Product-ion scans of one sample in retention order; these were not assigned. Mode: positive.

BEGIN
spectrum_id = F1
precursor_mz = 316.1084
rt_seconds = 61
│ mz │ RA │
│ 260.058 │ 1.000 │
│ 261.060 │ 0.202 │
│ 262.059 │ 0.184 │
│ 197.083 │ 0.151 │
│ 294.926 │ 0.144 │
│ 258.903 │ 0.131 │
│ 154.015 │ 0.102 │
│ 260.878 │ 0.100 │
│ 215.034 │ 0.093 │
│ 300.089 │ 0.082 │
END

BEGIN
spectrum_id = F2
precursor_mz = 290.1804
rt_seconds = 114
│ mz │ RA │
│ 202.107 │ 1.000 │
│ 145.045 │ 0.424 │
│ 143.090 │ 0.291 │
│ 203.112 │ 0.186 │
│ 123.112 │ 0.130 │
│ 284.178 │ 0.124 │
│ 202.958 │ 0.097 │
│ 144.062 │ 0.095 │
│ 245.145 │ 0.089 │
│ 172.960 │ 0.087 │
END

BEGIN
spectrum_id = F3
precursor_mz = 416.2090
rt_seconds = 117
│ mz │ RA │
│ 216.124 │ 1.000 │
│ 202.107 │ 0.356 │
│ 155.077 │ 0.331 │
│ 159.062 │ 0.321 │
│ 127.079 │ 0.225 │
│ 217.133 │ 0.171 │
│ 332.858 │ 0.119 │
│ 294.828 │ 0.117 │
│ 120.078 │ 0.112 │
│ 203.104 │ 0.110 │
END

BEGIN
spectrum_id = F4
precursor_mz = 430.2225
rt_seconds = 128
│ mz │ RA │
│ 216.124 │ 1.000 │
│ 159.060 │ 0.318 │
│ 217.125 │ 0.141 │
│ 176.093 │ 0.085 │
│ 123.110 │ 0.067 │
│ 284.689 │ 0.064 │
│ 285.192 │ 0.058 │
│ 202.100 │ 0.054 │
│ 284.187 │ 0.053 │
│ 368.885 │ 0.052 │
END

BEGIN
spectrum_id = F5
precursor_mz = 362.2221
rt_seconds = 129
│ mz │ RA │
│ 359.234 │ 1.000 │
│ 359.734 │ 0.675 │
│ 350.226 │ 0.448 │
│ 254.884 │ 0.390 │
│ 323.870 │ 0.376 │
│ 341.723 │ 0.366 │
│ 360.243 │ 0.288 │
│ 202.105 │ 0.214 │
│ 290.895 │ 0.210 │
│ 143.090 │ 0.193 │
END

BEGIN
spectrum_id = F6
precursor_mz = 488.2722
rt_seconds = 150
│ mz │ RA │
│ 413.270 │ 1.000 │
│ 470.292 │ 0.961 │
│ 471.287 │ 0.643 │
│ 412.288 │ 0.454 │
│ 337.251 │ 0.399 │
│ 446.862 │ 0.365 │
│ 428.864 │ 0.339 │
│ 414.270 │ 0.310 │
│ 486.255 │ 0.252 │
│ 368.882 │ 0.234 │
END

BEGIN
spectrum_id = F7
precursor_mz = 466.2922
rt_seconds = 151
│ mz │ RA │
│ 412.285 │ 1.000 │
│ 337.252 │ 0.733 │
│ 319.240 │ 0.339 │
│ 413.287 │ 0.233 │
│ 338.255 │ 0.172 │
│ 227.148 │ 0.091 │
│ 158.077 │ 0.079 │
│ 295.238 │ 0.077 │
│ 320.244 │ 0.071 │
│ 209.130 │ 0.065 │
END

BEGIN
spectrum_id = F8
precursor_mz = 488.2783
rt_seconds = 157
│ mz │ RA │
│ 413.266 │ 1.000 │
│ 428.852 │ 0.937 │
│ 410.838 │ 0.778 │
│ 446.866 │ 0.585 │
│ 470.282 │ 0.500 │
│ 411.842 │ 0.364 │
│ 374.820 │ 0.358 │
│ 314.851 │ 0.335 │
│ 315.923 │ 0.278 │
│ 429.851 │ 0.278 │
END

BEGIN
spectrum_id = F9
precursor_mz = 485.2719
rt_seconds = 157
│ mz │ RA │
│ 410.837 │ 1.000 │
│ 392.834 │ 0.933 │
│ 368.888 │ 0.674 │
│ 428.850 │ 0.622 │
│ 446.861 │ 0.541 │
│ 374.824 │ 0.474 │
│ 314.873 │ 0.430 │
│ 383.472 │ 0.355 │
│ 369.128 │ 0.319 │
│ 418.184 │ 0.304 │
END

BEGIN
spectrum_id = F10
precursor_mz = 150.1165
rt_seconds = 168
│ mz │ RA │
│ 135.099 │ 1.000 │
│ 134.093 │ 0.309 │
│ 136.113 │ 0.077 │
END

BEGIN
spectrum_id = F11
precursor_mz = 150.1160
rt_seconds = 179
│ mz │ RA │
│ 135.099 │ 1.000 │
│ 134.092 │ 0.205 │
│ 136.100 │ 0.205 │
│ 120.067 │ 0.085 │
END

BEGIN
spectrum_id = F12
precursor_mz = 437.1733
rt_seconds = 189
│ mz │ RA │
│ 303.117 │ 1.000 │
│ 378.865 │ 0.969 │
│ 270.891 │ 0.766 │
│ 184.135 │ 0.734 │
│ 328.141 │ 0.672 │
│ 328.961 │ 0.672 │
│ 320.826 │ 0.640 │
│ 392.147 │ 0.610 │
│ 305.042 │ 0.563 │
│ 405.159 │ 0.484 │
END

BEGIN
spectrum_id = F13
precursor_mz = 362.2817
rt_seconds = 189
│ mz │ RA │
│ 340.323 │ 1.000 │
│ 283.262 │ 0.725 │
│ 335.158 │ 0.402 │
│ 353.166 │ 0.314 │
│ 302.190 │ 0.249 │
│ 341.324 │ 0.249 │
│ 284.264 │ 0.183 │
│ 317.146 │ 0.176 │
│ 354.163 │ 0.161 │
│ 336.151 │ 0.131 │
END

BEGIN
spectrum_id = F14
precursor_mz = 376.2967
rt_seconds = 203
│ mz │ RA │
│ 311.295 │ 1.000 │
│ 368.355 │ 0.945 │
│ 302.198 │ 0.426 │
│ 312.301 │ 0.303 │
│ 369.364 │ 0.263 │
│ 303.204 │ 0.161 │
│ 123.114 │ 0.103 │
│ 326.266 │ 0.094 │
│ 370.363 │ 0.074 │
│ 273.849 │ 0.065 │
END

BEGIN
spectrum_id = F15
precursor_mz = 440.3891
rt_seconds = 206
│ mz │ RA │
│ 340.324 │ 1.000 │
│ 283.264 │ 0.562 │
│ 300.295 │ 0.402 │
│ 341.324 │ 0.229 │
│ 284.275 │ 0.167 │
│ 275.845 │ 0.101 │
│ 360.120 │ 0.098 │
│ 314.887 │ 0.093 │
│ 438.256 │ 0.075 │
END

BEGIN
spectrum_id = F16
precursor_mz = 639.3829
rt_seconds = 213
│ mz │ RA │
│ 553.288 │ 1.000 │
│ 287.148 │ 0.588 │
│ 391.208 │ 0.569 │
│ 346.848 │ 0.549 │
│ 361.207 │ 0.530 │
│ 567.289 │ 0.530 │
│ 513.273 │ 0.490 │
END

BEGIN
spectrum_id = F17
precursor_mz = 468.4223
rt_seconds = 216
│ mz │ RA │
│ 368.354 │ 1.000 │
│ 311.296 │ 0.577 │
│ 369.356 │ 0.250 │
│ 312.299 │ 0.143 │
│ 328.321 │ 0.122 │
│ 370.357 │ 0.042 │
│ 412.379 │ 0.032 │
│ 313.305 │ 0.026 │
│ 329.327 │ 0.023 │
END

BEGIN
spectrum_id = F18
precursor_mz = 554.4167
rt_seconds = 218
│ mz │ RA │
│ 340.320 │ 1.000 │
│ 551.356 │ 0.364 │
│ 283.262 │ 0.361 │
│ 552.357 │ 0.279 │
│ 341.324 │ 0.235 │
│ 284.268 │ 0.216 │
│ 366.333 │ 0.105 │
│ 422.401 │ 0.063 │
│ 510.807 │ 0.047 │
END

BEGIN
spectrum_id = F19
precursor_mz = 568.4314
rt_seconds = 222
│ mz │ RA │
│ 368.351 │ 1.000 │
│ 311.290 │ 0.418 │
│ 369.354 │ 0.275 │
│ 312.300 │ 0.118 │
│ 394.362 │ 0.064 │
│ 328.315 │ 0.053 │
│ 123.108 │ 0.049 │
│ 370.357 │ 0.040 │
│ 565.386 │ 0.033 │
│ 371.360 │ 0.022 │
END

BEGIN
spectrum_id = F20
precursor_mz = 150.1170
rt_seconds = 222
│ mz │ RA │
│ 135.098 │ 1.000 │
│ 134.092 │ 0.163 │
│ 136.103 │ 0.131 │
│ 120.077 │ 0.061 │
│ 122.087 │ 0.040 │
│ 121.091 │ 0.033 │
END

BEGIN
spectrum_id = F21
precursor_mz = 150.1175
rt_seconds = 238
│ mz │ RA │
│ 135.098 │ 1.000 │
│ 134.090 │ 0.154 │
│ 136.100 │ 0.097 │
│ 120.071 │ 0.034 │
│ 137.101 │ 0.033 │
END

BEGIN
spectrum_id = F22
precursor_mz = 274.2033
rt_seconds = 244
│ mz │ RA │
│ 258.186 │ 1.000 │
│ 259.191 │ 0.885 │
│ 261.209 │ 0.124 │
│ 260.190 │ 0.112 │
END

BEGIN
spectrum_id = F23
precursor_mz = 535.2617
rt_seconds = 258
│ mz │ RA │
│ 497.278 │ 1.000 │
│ 441.214 │ 0.185 │
│ 498.277 │ 0.130 │
│ 363.175 │ 0.065 │
│ 419.237 │ 0.062 │
│ 307.096 │ 0.055 │
│ 141.094 │ 0.041 │
│ 150.128 │ 0.030 │
│ 515.291 │ 0.029 │
│ 496.278 │ 0.027 │
END

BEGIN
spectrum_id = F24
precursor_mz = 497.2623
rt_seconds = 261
│ mz │ RA │
│ 441.216 │ 1.000 │
│ 442.215 │ 0.619 │
│ 385.155 │ 0.147 │
│ 495.277 │ 0.120 │
│ 309.120 │ 0.088 │
│ 299.212 │ 0.085 │
│ 494.785 │ 0.085 │
END

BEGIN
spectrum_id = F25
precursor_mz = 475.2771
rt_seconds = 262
│ mz │ RA │
│ 363.175 │ 1.000 │
│ 307.111 │ 0.794 │
│ 251.047 │ 0.517 │
│ 362.186 │ 0.315 │
│ 364.176 │ 0.223 │
│ 308.114 │ 0.165 │
│ 252.051 │ 0.164 │
│ 306.128 │ 0.106 │
│ 419.240 │ 0.068 │
│ 418.253 │ 0.048 │
END

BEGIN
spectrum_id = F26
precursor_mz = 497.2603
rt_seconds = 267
│ mz │ RA │
│ 441.219 │ 1.000 │
│ 457.121 │ 0.343 │
│ 156.137 │ 0.258 │
│ 495.322 │ 0.258 │
│ 385.147 │ 0.244 │
│ 494.274 │ 0.244 │
│ 226.961 │ 0.221 │
│ 352.109 │ 0.169 │
│ 442.221 │ 0.169 │
│ 173.116 │ 0.164 │
END

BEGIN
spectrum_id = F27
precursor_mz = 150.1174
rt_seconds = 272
│ mz │ RA │
│ 135.099 │ 1.000 │
│ 134.092 │ 0.169 │
│ 136.101 │ 0.118 │
END

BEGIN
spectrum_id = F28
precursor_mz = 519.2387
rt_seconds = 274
│ mz │ RA │
│ 479.267 │ 1.000 │
│ 480.269 │ 0.241 │
│ 363.182 │ 0.029 │
│ 517.291 │ 0.029 │
│ 481.278 │ 0.027 │
END

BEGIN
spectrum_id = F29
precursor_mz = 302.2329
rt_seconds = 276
│ mz │ RA │
│ 287.222 │ 1.000 │
│ 286.225 │ 0.768 │
│ 272.196 │ 0.314 │
│ 288.241 │ 0.314 │
END

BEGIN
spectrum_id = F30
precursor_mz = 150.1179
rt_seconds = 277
│ mz │ RA │
│ 135.099 │ 1.000 │
│ 134.091 │ 0.153 │
│ 136.102 │ 0.124 │
│ 120.077 │ 0.041 │
│ 122.091 │ 0.022 │
END

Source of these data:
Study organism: Multiple
Instrument: micrOTOF-Q II
Preparation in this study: Ethyl acetate extracts of isolate cultures; LC-MS on micrOTOF-Q II.
Treatment: root exudate added
Strain: isolate 253
Extract: ethyl acetate
Tags: Soil, Roots, Root Exudate, Phosphate
Repository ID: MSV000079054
